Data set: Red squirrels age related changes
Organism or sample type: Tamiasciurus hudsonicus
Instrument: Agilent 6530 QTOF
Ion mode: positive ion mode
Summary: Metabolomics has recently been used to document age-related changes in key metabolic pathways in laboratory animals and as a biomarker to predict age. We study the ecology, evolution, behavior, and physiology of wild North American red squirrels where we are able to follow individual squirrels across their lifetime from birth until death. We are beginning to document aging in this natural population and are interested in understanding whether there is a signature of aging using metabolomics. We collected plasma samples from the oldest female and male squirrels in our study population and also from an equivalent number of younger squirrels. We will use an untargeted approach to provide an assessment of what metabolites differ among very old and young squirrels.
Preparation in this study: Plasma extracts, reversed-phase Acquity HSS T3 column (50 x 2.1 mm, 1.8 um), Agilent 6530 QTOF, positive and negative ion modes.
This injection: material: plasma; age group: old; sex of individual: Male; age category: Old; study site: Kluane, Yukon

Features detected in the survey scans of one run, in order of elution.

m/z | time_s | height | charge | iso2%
823.080 | 1537 | 3.8e3 | 1 | -
760.620 | 1537 | 2.7e3 | - | -
880.558 | 1537 | 4.9e3 | 1 | 54
892.553 | 1537 | 4.4e3 | 1 | -
671.574 | 1538 | 1.2e4 | 1 | 17
905.754 | 1538 | 2.8e3 | 1 | 36
862.623 | 1538 | 3.9e3 | 1 | -
639.496 | 1539 | 1.4e4 | 1 | 11
876.562 | 1539 | 3.2e3 | 1 | 81
605.315 | 1539 | 8.1e3 | 1 | 13
427.774 | 1539 | 2.9e3 | 2 | -
417.788 | 1540 | 1.3e4 | 2 | -
426.777 | 1540 | 5.7e3 | - | -
815.094 | 1541 | 2.9e3 | 1 | -
787.614 | 1541 | 5.0e3 | - | -
396.765 | 1542 | 1.0e4 | 2 | -
812.091 | 1542 | 6.4e3 | - | -
785.651 | 1542 | 1.1e4 | - | -
791.066 | 1542 | 4.6e3 | - | -
807.594 | 1543 | 1.1e4 | 2 | -
792.607 | 1543 | 3.1e3 | - | -
811.093 | 1544 | 1.4e4 | - | -
506.361 | 1544 | 1.3e4 | - | -
799.595 | 1544 | 6.3e3 | 2 | -
339.183 | 1544 | 6.0e3 | 1 | 43
435.283 | 1544 | 3.5e3 | 2 | -
415.780 | 1544 | 3.2e3 | 2 | -
809.087 | 1544 | 3.9e3 | - | -
421.773 | 1544 | 3.6e3 | 2 | -
746.571 | 1545 | 1.0e4 | 1 | 17
786.604 | 1545 | 7.8e3 | - | -
405.788 | 1545 | 7.8e3 | 2 | -
816.575 | 1545 | 4.6e3 | 2 | -
802.601 | 1545 | 4.0e3 | 2 | -
872.570 | 1545 | 4.1e3 | 1 | 39
507.364 | 1545 | 3.6e3 | - | -
839.635 | 1546 | 1.2e4 | - | -
779.068 | 1546 | 3.2e3 | 1 | -
768.553 | 1546 | 5.9e3 | 1 | -
878.582 | 1547 | 3.8e3 | 1 | -
890.543 | 1547 | 3.7e3 | - | -
860.614 | 1547 | 1.1e4 | 1 | -
619.295 | 1547 | 9.9e3 | - | -
384.764 | 1547 | 7.3e3 | 2 | -
929.543 | 1547 | 3.8e3 | 1 | -
868.558 | 1549 | 7.5e3 | 1 | 52
834.637 | 1549 | 1.1e4 | - | -
826.623 | 1549 | 6.3e3 | - | -
835.628 | 1549 | 4.6e3 | - | -
833.647 | 1550 | 1.5e4 | - | -
822.625 | 1550 | 7.1e3 | 1 | -
844.619 | 1550 | 4.4e3 | 1 | -
425.310 | 1550 | 4.5e3 | 2 | -
689.533 | 1551 | 6.3e3 | 1 | -
142.990 | 1551 | 5.6e3 | - | -
780.586 | 1552 | 7.5e3 | 1 | 48
798.626 | 1553 | 4.3e3 | - | -
884.604 | 1553 | 2.9e3 | 1 | 48
665.511 | 1554 | 7.4e3 | 1 | -
158.999 | 1554 | 2.9e3 | - | -
821.621 | 1554 | 2.8e3 | - | -
778.576 | 1555 | 5.6e3 | 1 | -
818.632 | 1555 | 5.4e3 | - | -
795.626 | 1555 | 6.3e3 | - | -
906.760 | 1555 | 5.2e3 | - | -
817.647 | 1556 | 7.8e3 | - | -
773.644 | 1556 | 9.4e3 | 1 | 17
776.571 | 1558 | 4.0e3 | - | -
894.574 | 1559 | 7.9e3 | 1 | 56
826.631 | 1559 | 6.4e3 | - | -
837.107 | 1559 | 4.8e3 | - | -
955.550 | 1559 | 2.8e3 | 1 | -
426.793 | 1560 | 1.6e4 | 2 | -
849.612 | 1560 | 4.3e3 | - | -
990.544 | 1560 | 3.0e3 | 1 | 44
848.614 | 1560 | 7.0e3 | 1 | -
833.608 | 1560 | 3.2e3 | - | -
438.793 | 1561 | 6.1e3 | 2 | -
918.566 | 1561 | 4.8e3 | 1 | 44
776.603 | 1561 | 3.3e3 | - | -
185.113 | 1562 | 2.8e3 | - | -
821.636 | 1565 | 3.3e3 | - | -
648.330 | 1565 | 2.9e3 | - | -
665.512 | 1565 | 1.1e4 | 1 | -
904.595 | 1566 | 3.6e3 | - | -
802.630 | 1566 | 8.0e3 | 1 | -
824.616 | 1566 | 7.0e3 | 1 | -
647.326 | 1566 | 6.8e3 | - | -
844.619 | 1566 | 3.9e3 | 1 | -
822.634 | 1567 | 5.2e3 | 1 | -
806.631 | 1568 | 3.2e3 | 1 | -
802.620 | 1568 | 6.9e3 | - | -
780.586 | 1569 | 7.2e3 | 1 | 35
820.622 | 1570 | 8.0e3 | 1 | -
799.655 | 1571 | 7.0e3 | - | -
616.564 | 1571 | 1.6e4 | 1 | 10
798.637 | 1571 | 1.1e4 | - | -
182.970 | 1571 | 6.7e3 | - | -
594.581 | 1571 | 4.1e3 | 1 | -
397.772 | 1571 | 3.6e3 | 2 | -
778.572 | 1572 | 5.9e3 | 1 | -
800.646 | 1572 | 2.8e3 | - | -
756.590 | 1572 | 1.7e4 | 1 | -
329.242 | 1572 | 3.7e3 | 2 | -
657.488 | 1572 | 2.9e3 | 1 | 24
636.556 | 1573 | 1.3e4 | 1 | 11
664.588 | 1573 | 8.6e3 | 1 | -
601.519 | 1574 | 7.3e3 | 1 | 28
650.571 | 1574 | 3.1e3 | - | -
691.528 | 1575 | 4.1e3 | 1 | 36
748.622 | 1575 | 4.0e3 | 1 | 20
800.661 | 1575 | 3.2e3 | - | -
772.613 | 1575 | 2.8e3 | - | -
139.981 | 1575 | 2.8e3 | - | -
802.630 | 1576 | 6.6e3 | 1 | -
800.672 | 1576 | 2.8e3 | - | -
730.576 | 1577 | 5.5e3 | 1 | -
905.757 | 1578 | 7.5e3 | - | -
272.950 | 1579 | 2.8e3 | - | -
879.741 | 1579 | 3.1e3 | - | -
147.953 | 1580 | 2.9e3 | - | -
370.355 | 1583 | 3.6e3 | - | -
689.568 | 1587 | 5.0e3 | - | -
214.988 | 1588 | 3.2e3 | - | -
774.638 | 1589 | 8.1e3 | 1 | -
413.311 | 1590 | 1.0e4 | 2 | -
796.619 | 1590 | 6.0e3 | 1 | -
824.649 | 1590 | 2.9e3 | - | -
732.590 | 1590 | 8.8e3 | 1 | 17
754.574 | 1590 | 3.5e3 | 1 | -
591.496 | 1591 | 1.1e4 | 1 | 9
782.600 | 1592 | 4.8e3 | 1 | 38
701.604 | 1592 | 3.5e3 | - | -
930.763 | 1594 | 3.0e3 | - | -
929.758 | 1596 | 4.2e3 | - | -
790.633 | 1597 | 1.3e4 | 1 | 17
812.616 | 1597 | 8.7e3 | - | -
426.319 | 1598 | 7.3e3 | 2 | -
414.793 | 1598 | 3.7e3 | - | -
835.667 | 1598 | 1.2e4 | 1 | 20
691.531 | 1598 | 5.8e3 | 1 | -
667.532 | 1599 | 6.4e3 | 1 | 20
605.477 | 1600 | 6.5e3 | 1 | -
687.562 | 1601 | 3.0e3 | - | -
715.586 | 1601 | 3.5e3 | 1 | -
667.537 | 1603 | 6.4e3 | - | -
185.110 | 1603 | 2.7e3 | - | -
662.604 | 1604 | 5.1e3 | 1 | 18
668.565 | 1604 | 2.8e3 | - | -
577.519 | 1607 | 3.0e3 | 1 | -
749.549 | 1609 | 1.5e4 | 1 | -
816.650 | 1610 | 8.0e3 | - | -
840.648 | 1610 | 3.7e3 | 1 | -
824.657 | 1611 | 2.8e3 | 1 | -
782.604 | 1612 | 4.5e3 | 1 | 36
814.683 | 1613 | 4.1e3 | - | -
185.988 | 1613 | 3.1e3 | - | -
838.634 | 1614 | 3.5e3 | - | -
817.652 | 1614 | 4.7e3 | - | -
158.999 | 1615 | 3.1e3 | - | -
901.727 | 1617 | 6.8e3 | - | -
800.657 | 1617 | 3.8e3 | 1 | -
758.601 | 1618 | 3.8e3 | 1 | -
167.069 | 1618 | 3.3e3 | - | -
631.494 | 1619 | 3.1e3 | 1 | -
919.737 | 1620 | 5.6e3 | 1 | 31
902.732 | 1621 | 4.2e3 | - | -
666.613 | 1626 | 5.9e3 | - | -
638.573 | 1626 | 4.0e3 | 1 | 18
330.251 | 1626 | 3.4e3 | 1 | -
603.537 | 1627 | 4.9e3 | 1 | -
667.536 | 1628 | 1.3e4 | 1 | 17
801.686 | 1630 | 1.4e4 | 1 | 16
823.666 | 1632 | 4.3e3 | 1 | -
420.319 | 1632 | 4.0e3 | 2 | -
305.018 | 1632 | 2.8e3 | - | -
685.587 | 1635 | 3.0e3 | - | -
185.110 | 1635 | 2.8e3 | - | -
866.665 | 1640 | 6.6e3 | 1 | -
827.707 | 1640 | 3.1e3 | - | -
842.666 | 1648 | 8.6e3 | 1 | -
864.646 | 1648 | 3.2e3 | 1 | -
440.809 | 1648 | 3.0e3 | 2 | -
901.733 | 1652 | 3.0e3 | - | -
185.111 | 1652 | 2.8e3 | - | -
670.557 | 1654 | 3.6e3 | - | -
644.595 | 1655 | 1.4e4 | 1 | -
622.614 | 1655 | 3.1e3 | 1 | -
305.020 | 1660 | 2.7e3 | - | -
670.592 | 1669 | 5.9e3 | - | -
159.000 | 1670 | 3.0e3 | - | -
143.031 | 1674 | 5.3e3 | - | -
882.761 | 1678 | 1.4e4 | - | -
182.973 | 1678 | 5.6e3 | - | -
815.701 | 1680 | 1.5e4 | 1 | 18
427.327 | 1680 | 4.6e3 | 2 | -
837.683 | 1680 | 4.5e3 | 1 | 23
633.506 | 1682 | 3.3e3 | 1 | -
182.971 | 1684 | 5.5e3 | - | -
619.527 | 1684 | 5.6e3 | - | -
185.110 | 1688 | 2.9e3 | - | -
185.988 | 1690 | 2.8e3 | - | -
633.508 | 1699 | 1.4e4 | 1 | -
182.973 | 1702 | 5.7e3 | - | -
645.544 | 1707 | 1.1e4 | 1 | 16
658.612 | 1710 | 5.5e3 | - | -
669.559 | 1716 | 1.4e4 | 1 | -
857.517 | 1719 | 4.3e3 | 1 | -
696.579 | 1719 | 1.3e4 | - | -
659.526 | 1725 | 6.5e3 | 1 | 23
185.111 | 1731 | 2.8e3 | - | -
185.111 | 1741 | 2.8e3 | - | -
882.007 | 1757 | 7.2e3 | - | -
305.019 | 1757 | 3.0e3 | - | -
647.466 | 1767 | 1.0e4 | 1 | 15
929.814 | 1773 | 2.8e3 | - | -
673.610 | 1776 | 4.7e3 | 1 | -
305.018 | 1792 | 2.9e3 | - | -
